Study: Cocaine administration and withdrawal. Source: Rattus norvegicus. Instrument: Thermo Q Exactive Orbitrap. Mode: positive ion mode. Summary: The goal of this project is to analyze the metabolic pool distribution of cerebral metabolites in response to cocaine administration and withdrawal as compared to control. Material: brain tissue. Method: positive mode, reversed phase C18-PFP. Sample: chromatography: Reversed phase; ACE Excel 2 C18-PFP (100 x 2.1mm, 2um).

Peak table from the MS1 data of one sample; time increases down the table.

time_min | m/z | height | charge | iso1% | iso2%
2.68 | 330.9 | 3.3e4 | - | - | -
2.68 | 997.9 | 3.1e4 | - | - | -
2.68 | 611.4 | 2.8e4 | - | - | -
2.68 | 746.8 | 2.8e4 | - | - | -
2.68 | 850.8 | 2.8e4 | - | - | -
2.68 | 334.0 | 2.7e4 | - | - | -
2.69 | 367.9 | 1.2e5 | 1 | 33 | -
2.69 | 347.9 | 1.1e5 | - | - | -
2.69 | 154.2 | 1.0e5 | - | - | -
2.69 | 231.1 | 7.7e4 | - | - | -
2.69 | 343.9 | 5.8e4 | - | - | -
2.69 | 156.2 | 4.2e4 | - | - | -
2.69 | 994.7 | 4.0e4 | - | - | -
2.69 | 313.1 | 3.9e4 | - | - | -
2.69 | 460.9 | 3.5e4 | - | - | -
2.69 | 353.9 | 3.4e4 | - | - | -
2.69 | 383.9 | 2.7e4 | - | - | -
2.70 | 350.9 | 9.5e4 | 1 | 31 | -
2.70 | 259.9 | 7.1e4 | - | - | -
2.70 | 369.8 | 6.6e4 | - | - | -
2.70 | 367.2 | 6.5e4 | - | - | -
2.70 | 349.2 | 4.9e4 | - | - | -
2.70 | 233.3 | 4.5e4 | - | - | -
2.70 | 353.1 | 4.3e4 | - | - | -
2.70 | 818.3 | 3.3e4 | 1 | 43 | -
2.70 | 851.4 | 2.8e4 | - | - | -
2.70 | 932.3 | 2.8e4 | - | - | -
2.70 | 386.9 | 2.6e4 | - | - | -
2.70 | 924.8 | 3.7e4 | - | - | -
2.70 | 814.6 | 2.9e4 | - | - | -
2.71 | 704.9 | 7.5e4 | 1 | 30 | -
2.71 | 940.5 | 6.7e4 | - | - | -
2.71 | 863.8 | 5.2e4 | - | - | -
2.71 | 288.2 | 4.3e4 | - | - | -
2.71 | 466.7 | 2.8e4 | - | - | -
2.71 | 430.6 | 2.7e4 | - | - | -
2.72 | 438.0 | 1.1e5 | - | - | -
2.72 | 698.4 | 8.2e4 | - | - | -
2.72 | 658.3 | 7.6e4 | 1 | 36 | -
2.72 | 697.0 | 5.8e4 | - | - | -
2.72 | 573.6 | 5.3e4 | - | - | -
2.72 | 931.4 | 5.0e4 | - | - | -
2.72 | 464.4 | 4.7e4 | 1 | 26 | -
2.72 | 703.9 | 4.7e4 | - | - | -
2.72 | 466.4 | 4.3e4 | - | - | -
2.72 | 863.4 | 4.3e4 | - | - | -
2.72 | 702.7 | 4.0e4 | - | - | -
2.72 | 720.1 | 3.5e4 | - | - | -
2.72 | 723.6 | 3.0e4 | - | - | -
2.72 | 964.5 | 2.9e4 | 1 | 70 | -
2.72 | 374.2 | 2.8e4 | 1 | 39 | -
2.72 | 554.9 | 7.3e4 | - | - | -
2.72 | 672.2 | 6.1e4 | - | - | -
2.72 | 834.4 | 5.1e4 | 1 | 35 | -
2.72 | 536.3 | 5.1e4 | - | - | -
2.72 | 527.3 | 5.0e4 | - | - | -
2.72 | 756.9 | 4.5e4 | - | - | -
2.72 | 947.5 | 4.5e4 | 1 | 92 | -
2.72 | 528.3 | 3.4e4 | - | - | -
2.72 | 720.8 | 3.3e4 | - | - | -
2.72 | 530.2 | 2.9e4 | - | - | -
2.73 | 557.5 | 6.9e4 | - | - | -
2.73 | 647.9 | 5.9e4 | 1 | 43 | -
2.73 | 536.0 | 5.6e4 | - | - | -
2.73 | 457.3 | 5.0e4 | - | - | -
2.73 | 662.0 | 4.4e4 | - | - | -
2.73 | 555.4 | 4.4e4 | - | - | -
2.73 | 578.0 | 4.1e4 | - | - | -
2.73 | 681.2 | 4.1e4 | 1 | 60 | -
2.73 | 892.4 | 4.0e4 | 1 | 86 | -
2.73 | 845.6 | 3.7e4 | - | - | -
2.73 | 716.1 | 3.3e4 | - | - | -
2.73 | 724.5 | 2.9e4 | - | - | -
2.74 | 543.3 | 5.6e4 | 1 | 39 | -
2.74 | 561.6 | 5.1e4 | - | - | -
2.74 | 504.3 | 4.4e4 | - | - | -
2.74 | 618.7 | 4.1e4 | - | - | -
2.74 | 590.8 | 4.0e4 | - | - | -
2.74 | 94.8 | 4.0e4 | - | - | -
2.74 | 715.2 | 3.9e4 | - | - | -
2.74 | 339.2 | 3.4e4 | - | - | -
2.74 | 533.1 | 3.0e4 | - | - | -
2.74 | 531.0 | 2.8e4 | - | - | -
2.74 | 736.0 | 2.8e4 | - | - | -
2.74 | 907.9 | 2.7e4 | - | - | -
2.74 | 837.1 | 9.7e4 | 1 | 16 | -
2.74 | 495.7 | 8.9e4 | - | - | -
2.74 | 660.2 | 8.2e4 | 1 | 40 | -
2.74 | 373.1 | 8.2e4 | - | - | -
2.74 | 716.9 | 4.5e4 | - | - | -
2.74 | 677.0 | 4.2e4 | 1 | 70 | -
2.74 | 562.6 | 3.9e4 | - | - | -
2.74 | 518.9 | 3.6e4 | - | - | -
2.74 | 646.4 | 3.1e4 | - | - | -
2.74 | 348.4 | 2.9e4 | - | - | -
2.74 | 840.8 | 2.7e4 | 1 | 84 | -
2.74 | 955.4 | 2.7e4 | 1 | 71 | -
2.75 | 238.1 | 1.1e5 | 1 | 28 | -
2.75 | 495.5 | 6.9e4 | - | - | -
2.75 | 824.8 | 6.2e4 | - | - | -
2.75 | 618.2 | 5.6e4 | - | - | -
2.75 | 496.2 | 4.7e4 | - | - | -
2.75 | 622.3 | 4.3e4 | - | - | -
2.75 | 240.2 | 3.7e4 | - | - | -
2.75 | 304.3 | 3.2e4 | - | - | -
2.76 | 660.4 | 4.9e4 | - | - | -
2.76 | 531.5 | 4.0e4 | - | - | -
2.76 | 755.9 | 3.0e4 | - | - | -
2.76 | 636.6 | 2.8e4 | - | - | -
2.76 | 526.5 | 2.8e4 | - | - | -
2.76 | 763.7 | 2.7e4 | - | - | -
2.76 | 751.0 | 5.2e4 | - | - | -
2.76 | 719.5 | 3.8e4 | - | - | -
2.76 | 632.4 | 3.7e4 | - | - | -
2.76 | 323.2 | 3.2e4 | - | - | -
2.76 | 162.1 | 3.1e4 | - | - | -
2.76 | 830.0 | 2.7e4 | - | - | -
2.76 | 179.3 | 2.6e4 | - | - | -
2.77 | 742.9 | 8.2e4 | - | - | -
2.77 | 178.1 | 7.7e4 | - | - | -
2.77 | 654.9 | 7.5e4 | - | - | -
2.77 | 928.4 | 6.8e4 | - | - | -
2.77 | 161.1 | 6.2e4 | - | - | -
2.77 | 537.1 | 4.1e4 | - | - | -
2.77 | 629.9 | 3.9e4 | - | - | -
2.77 | 657.5 | 3.5e4 | - | - | -
2.77 | 606.4 | 3.2e4 | - | - | -
2.77 | 620.8 | 2.8e4 | - | - | -
2.77 | 643.7 | 2.6e4 | - | - | -
2.78 | 493.6 | 5.1e4 | - | - | -
2.78 | 619.5 | 4.7e4 | - | - | -
2.78 | 248.1 | 4.0e4 | - | - | -
2.78 | 752.9 | 3.7e4 | - | - | -
2.78 | 451.1 | 3.7e4 | - | - | -
2.78 | 772.4 | 3.2e4 | - | - | -
2.78 | 628.7 | 3.1e4 | - | - | -
2.78 | 927.8 | 3.0e4 | - | - | -
2.79 | 727.2 | 8.8e4 | - | - | -
2.79 | 492.5 | 5.9e4 | - | - | -
2.79 | 652.8 | 5.1e4 | - | - | -
2.79 | 733.8 | 4.9e4 | - | - | -
2.79 | 600.6 | 4.4e4 | - | - | -
2.79 | 148.2 | 4.2e4 | - | - | -
2.79 | 602.8 | 3.3e4 | 1 | 61 | -
2.79 | 613.8 | 3.0e4 | - | - | -
2.79 | 767.2 | 2.9e4 | - | - | -
2.79 | 752.3 | 2.8e4 | - | - | -
2.79 | 812.5 | 2.6e4 | - | - | -
2.80 | 492.0 | 8.4e4 | - | - | -
2.80 | 522.0 | 7.3e4 | - | - | -
2.80 | 665.0 | 6.6e4 | - | - | -
2.80 | 873.7 | 6.0e4 | - | - | -
2.80 | 869.0 | 5.1e4 | - | - | -
2.80 | 950.3 | 5.0e4 | - | - | -
2.80 | 340.3 | 4.7e4 | 1 | 34 | -
2.80 | 371.2 | 4.6e4 | 1 | 39 | -
2.80 | 700.0 | 4.3e4 | - | - | -
2.80 | 393.3 | 4.2e4 | - | - | -
2.80 | 980.1 | 4.1e4 | 1 | 76 | -
2.80 | 762.1 | 4.0e4 | - | - | -
2.80 | 993.5 | 3.6e4 | - | - | -
2.80 | 561.1 | 3.3e4 | - | - | -
2.80 | 733.1 | 3.0e4 | - | - | -
2.80 | 884.5 | 3.0e4 | - | - | -
2.80 | 817.5 | 2.9e4 | - | - | -
2.80 | 562.0 | 2.7e4 | - | - | -
2.80 | 698.4 | 1.1e5 | 1 | 61 | -
2.80 | 574.6 | 1.0e5 | - | - | -
2.80 | 727.9 | 9.4e4 | - | - | -
2.80 | 524.2 | 6.0e4 | - | - | -
2.80 | 872.5 | 4.7e4 | - | - | -
2.80 | 665.3 | 4.6e4 | 1 | 57 | -
2.80 | 454.3 | 4.3e4 | - | - | -
2.80 | 869.5 | 4.3e4 | - | - | -
2.80 | 882.8 | 4.2e4 | - | - | -
2.80 | 486.4 | 3.5e4 | - | - | -
2.80 | 315.2 | 3.4e4 | - | - | -
2.80 | 786.3 | 3.4e4 | - | - | -
2.80 | 206.2 | 3.2e4 | - | - | -
2.80 | 835.8 | 3.0e4 | - | - | -
2.80 | 748.4 | 2.9e4 | - | - | -
2.80 | 742.0 | 2.7e4 | - | - | -
2.81 | 680.2 | 1.1e5 | - | - | -
2.81 | 969.5 | 8.1e4 | - | - | -
2.81 | 896.8 | 7.1e4 | 1 | 44 | -
2.81 | 206.9 | 6.7e4 | - | - | -
2.81 | 768.3 | 5.9e4 | 1 | 53 | -
2.81 | 610.1 | 4.7e4 | - | - | -
2.81 | 868.4 | 4.6e4 | - | - | -
2.81 | 710.4 | 3.7e4 | 1 | 41 | -
2.81 | 209.1 | 3.4e4 | - | - | -
2.81 | 741.6 | 3.3e4 | - | - | -
2.81 | 837.3 | 3.3e4 | - | - | -
2.81 | 691.8 | 2.8e4 | - | - | -
2.81 | 494.4 | 2.7e4 | - | - | -
2.81 | 332.1 | 2.6e4 | - | - | -
2.82 | 194.2 | 7.0e4 | - | - | -
2.82 | 339.2 | 5.5e4 | - | - | -
2.82 | 796.8 | 5.3e4 | 1 | 49 | -
2.82 | 867.9 | 5.1e4 | - | - | -
2.82 | 673.7 | 5.0e4 | - | - | -
2.82 | 880.7 | 4.1e4 | - | - | -
2.82 | 790.7 | 3.9e4 | - | - | -
2.82 | 276.3 | 3.9e4 | - | - | -
2.82 | 865.3 | 3.5e4 | - | - | -
2.82 | 788.1 | 3.5e4 | - | - | -
2.82 | 211.1 | 3.2e4 | - | - | -
2.82 | 813.4 | 2.9e4 | - | - | -
2.82 | 334.3 | 2.8e4 | - | - | -
2.82 | 944.7 | 2.7e4 | - | - | -
2.83 | 637.7 | 7.2e4 | - | - | -
2.83 | 852.2 | 6.7e4 | - | - | -
2.83 | 845.7 | 5.0e4 | - | - | -
2.83 | 532.3 | 4.9e4 | - | - | -
2.83 | 538.5 | 4.2e4 | - | - | -
2.83 | 333.2 | 3.9e4 | - | - | -
2.83 | 271.2 | 3.7e4 | - | - | -
2.83 | 775.0 | 3.6e4 | - | - | -
2.83 | 738.4 | 3.3e4 | - | - | -
2.83 | 931.1 | 2.7e4 | - | - | -
2.83 | 853.1 | 9.7e4 | 1 | 37 | -
2.83 | 508.3 | 8.6e4 | - | - | -
2.83 | 399.2 | 7.1e4 | 1 | 38 | -
2.83 | 806.1 | 3.9e4 | - | - | -
2.83 | 890.9 | 3.8e4 | - | - | -
2.83 | 484.8 | 3.5e4 | - | - | -
2.83 | 780.5 | 3.4e4 | - | - | -
2.83 | 735.4 | 3.0e4 | - | - | -
2.83 | 477.0 | 2.7e4 | - | - | -
2.83 | 478.9 | 2.6e4 | - | - | -
2.84 | 594.3 | 1.0e5 | - | - | -
2.84 | 615.1 | 7.4e4 | - | - | -
2.84 | 770.0 | 4.4e4 | - | - | -
2.84 | 475.9 | 4.3e4 | - | - | -
2.84 | 667.2 | 4.3e4 | - | - | -
2.85 | 658.1 | 8.2e4 | - | - | -
2.85 | 630.6 | 4.3e4 | - | - | -
2.85 | 792.1 | 4.1e4 | - | - | -
2.85 | 647.1 | 3.9e4 | - | - | -
2.85 | 997.7 | 3.7e4 | - | - | -
2.85 | 437.5 | 3.5e4 | - | - | -
2.85 | 573.5 | 3.2e4 | - | - | -
2.85 | 707.0 | 3.0e4 | - | - | -
2.85 | 692.9 | 2.9e4 | - | - | -
2.85 | 757.6 | 2.8e4 | - | - | -
2.85 | 546.8 | 1.1e5 | - | - | -
2.85 | 822.5 | 1.0e5 | - | - | -
2.85 | 95.3 | 8.9e4 | - | - | -
2.85 | 728.7 | 8.3e4 | - | - | -
2.85 | 605.6 | 7.1e4 | - | - | -
2.85 | 633.0 | 4.9e4 | - | - | -
2.85 | 784.4 | 2.9e4 | - | - | -
2.85 | 537.8 | 2.7e4 | - | - | -
2.86 | 651.3 | 8.7e4 | - | - | -
2.86 | 314.2 | 8.2e4 | - | - | -
2.86 | 445.2 | 7.4e4 | 1 | 39 | 25
2.86 | 822.0 | 7.4e4 | - | - | -
2.86 | 760.4 | 7.2e4 | 1 | 58 | -
2.86 | 645.9 | 4.8e4 | - | - | -
2.86 | 718.0 | 4.2e4 | - | - | -
2.86 | 825.9 | 3.8e4 | - | - | -
2.86 | 688.1 | 3.2e4 | - | - | -
2.86 | 829.6 | 3.2e4 | - | - | -
2.86 | 828.5 | 3.0e4 | - | - | -
2.86 | 241.2 | 3.0e4 | - | - | -
2.86 | 235.3 | 3.0e4 | - | - | -
2.87 | 634.2 | 1.0e5 | - | - | -
2.87 | 500.6 | 9.5e4 | 1 | 38 | -
2.87 | 888.0 | 5.4e4 | - | - | -
2.87 | 662.5 | 3.6e4 | - | - | -
2.87 | 853.6 | 2.9e4 | - | - | -
2.87 | 669.6 | 1.1e5 | 1 | 54 | -
2.87 | 529.1 | 1.0e5 | - | - | -
2.87 | 645.6 | 5.5e4 | - | - | -
2.87 | 509.1 | 3.8e4 | - | - | -
2.87 | 650.5 | 3.4e4 | - | - | -
2.87 | 841.9 | 2.7e4 | - | - | -
2.88 | 625.0 | 9.2e4 | - | - | -
2.88 | 831.8 | 5.8e4 | - | - | -
2.88 | 665.4 | 5.5e4 | - | - | -
2.88 | 823.4 | 5.3e4 | 1 | 71 | -
2.88 | 695.0 | 5.2e4 | - | - | -
2.88 | 686.8 | 4.8e4 | - | - | -
2.88 | 663.3 | 4.3e4 | - | - | -
2.88 | 681.7 | 3.4e4 | - | - | -
2.88 | 987.5 | 3.1e4 | - | - | -
2.88 | 939.8 | 3.0e4 | - | - | -
2.88 | 517.8 | 2.6e4 | - | - | -
2.89 | 468.5 | 9.6e4 | 1 | 40 | -
2.89 | 827.7 | 5.7e4 | - | - | -
2.89 | 831.4 | 5.3e4 | 1 | 67 | -
2.89 | 858.0 | 5.2e4 | 1 | 79 | -
2.89 | 683.5 | 4.6e4 | - | - | -
2.89 | 668.6 | 4.5e4 | - | - | -
2.89 | 659.1 | 3.6e4 | - | - | -
2.89 | 659.9 | 3.3e4 | - | - | -
2.89 | 834.5 | 3.3e4 | - | - | -
2.89 | 479.4 | 3.0e4 | - | - | -
2.89 | 755.8 | 9.9e4 | - | - | -
2.89 | 851.6 | 7.7e4 | - | - | -
2.89 | 617.3 | 7.6e4 | - | - | -
2.89 | 373.1 | 7.2e4 | - | - | -
2.89 | 775.9 | 5.7e4 | - | - | -
2.89 | 884.7 | 5.7e4 | 1 | 44 | -
2.89 | 895.4 | 5.0e4 | - | - | -
2.89 | 529.5 | 4.8e4 | - | - | -
2.89 | 687.7 | 4.7e4 | - | - | -
2.89 | 807.1 | 4.6e4 | - | - | -
2.89 | 694.0 | 4.4e4 | - | - | -
2.89 | 952.7 | 4.4e4 | - | - | -
2.89 | 413.9 | 4.1e4 | - | - | -
2.89 | 643.0 | 4.0e4 | - | - | -
2.89 | 894.3 | 3.9e4 | - | - | -
2.89 | 870.7 | 3.8e4 | - | - | -
2.89 | 859.9 | 3.8e4 | - | - | -
2.89 | 888.8 | 3.6e4 | - | - | -
2.89 | 867.1 | 3.6e4 | - | - | -
2.89 | 380.1 | 2.7e4 | - | - | -
2.89 | 303.4 | 2.7e4 | - | - | -
2.90 | 490.7 | 8.2e4 | - | - | -
2.90 | 727.1 | 7.7e4 | - | - | -
2.90 | 486.6 | 7.7e4 | - | - | -
2.90 | 938.7 | 7.3e4 | - | - | -
2.90 | 411.5 | 6.5e4 | - | - | -
2.90 | 936.2 | 6.1e4 | 1 | 80 | -
2.90 | 713.9 | 5.7e4 | - | - | -
2.90 | 905.4 | 4.6e4 | - | - | -
2.90 | 695.5 | 4.3e4 | - | - | -
2.90 | 275.0 | 4.0e4 | - | - | -
2.90 | 413.1 | 3.9e4 | - | - | -
2.90 | 857.0 | 3.4e4 | - | - | -
2.90 | 984.7 | 3.2e4 | 1 | 75 | -
2.90 | 275.6 | 3.1e4 | - | - | -
2.90 | 988.5 | 2.9e4 | - | - | -
2.90 | 602.7 | 2.8e4 | - | - | -
2.90 | 461.9 | 2.7e4 | - | - | -
2.90 | 976.9 | 2.6e4 | - | - | -
2.91 | 567.2 | 9.3e4 | - | - | -
2.91 | 654.3 | 8.1e4 | - | - | -
2.91 | 439.9 | 7.6e4 | - | - | -
2.91 | 441.9 | 7.4e4 | - | - | -
2.91 | 892.1 | 7.1e4 | - | - | -
2.91 | 438.9 | 6.7e4 | - | - | -
2.91 | 980.8 | 6.0e4 | 1 | 45 | -
2.91 | 750.3 | 6.0e4 | - | - | -
2.91 | 687.3 | 5.9e4 | - | - | -
2.91 | 720.8 | 5.1e4 | - | - | -
2.91 | 978.6 | 4.5e4 | - | - | -
2.91 | 646.3 | 4.0e4 | - | - | -
2.91 | 864.4 | 4.0e4 | - | - | -
2.91 | 935.3 | 3.8e4 | - | - | -
2.91 | 667.4 | 3.7e4 | - | - | -
2.91 | 944.4 | 3.6e4 | - | - | -
2.91 | 453.9 | 3.5e4 | - | - | -
2.91 | 775.4 | 3.5e4 | - | - | -
2.91 | 625.7 | 3.4e4 | - | - | -
2.91 | 691.1 | 3.3e4 | - | - | -
2.91 | 83.0 | 3.3e4 | - | - | -
2.91 | 919.8 | 3.2e4 | - | - | -
2.91 | 784.7 | 3.0e4 | - | - | -
2.91 | 855.5 | 1.2e5 | - | - | -
2.91 | 513.8 | 1.1e5 | - | - | -
2.91 | 748.0 | 7.3e4 | 1 | 60 | -
2.91 | 704.8 | 5.5e4 | - | - | -
2.91 | 959.2 | 4.7e4 | - | - | -
2.91 | 997.2 | 4.3e4 | - | - | -
2.91 | 698.0 | 3.8e4 | 1 | 53 | -
2.91 | 835.6 | 3.7e4 | - | - | -
2.91 | 653.0 | 3.7e4 | - | - | -
2.91 | 921.2 | 3.2e4 | - | - | -
2.91 | 838.2 | 2.9e4 | - | - | -
2.91 | 943.1 | 2.8e4 | - | - | -
2.91 | 502.4 | 2.8e4 | - | - | -
2.91 | 771.0 | 2.6e4 | - | - | -
2.92 | 142.2 | 8.6e4 | - | - | -
2.92 | 212.9 | 5.7e4 | - | - | -
2.92 | 736.6 | 5.3e4 | - | - | -
2.92 | 862.4 | 5.1e4 | - | - | -
2.92 | 892.7 | 4.7e4 | 1 | 83 | -
2.92 | 875.5 | 4.5e4 | - | - | -
2.92 | 883.5 | 4.3e4 | - | - | -
2.92 | 984.0 | 3.9e4 | - | - | -
2.92 | 830.9 | 3.9e4 | - | - | -
2.92 | 969.5 | 3.8e4 | - | - | -
2.92 | 886.5 | 2.9e4 | - | - | -
2.92 | 995.2 | 2.8e4 | - | - | -
2.92 | 847.6 | 2.8e4 | - | - | -
2.93 | 588.2 | 1.1e5 | 1 | 22 | -
2.93 | 752.8 | 9.7e4 | - | - | -
2.93 | 739.9 | 8.1e4 | - | - | -
2.93 | 705.8 | 7.4e4 | - | - | -
2.93 | 712.9 | 7.0e4 | - | - | -
2.93 | 887.1 | 6.8e4 | - | - | -
2.93 | 783.8 | 5.7e4 | - | - | -
2.93 | 766.8 | 5.2e4 | - | - | -
2.93 | 791.6 | 4.8e4 | - | - | -
2.93 | 751.8 | 4.5e4 | - | - | -
2.93 | 923.4 | 4.5e4 | - | - | -
2.93 | 760.0 | 4.4e4 | - | - | -
2.93 | 721.8 | 4.0e4 | - | - | -
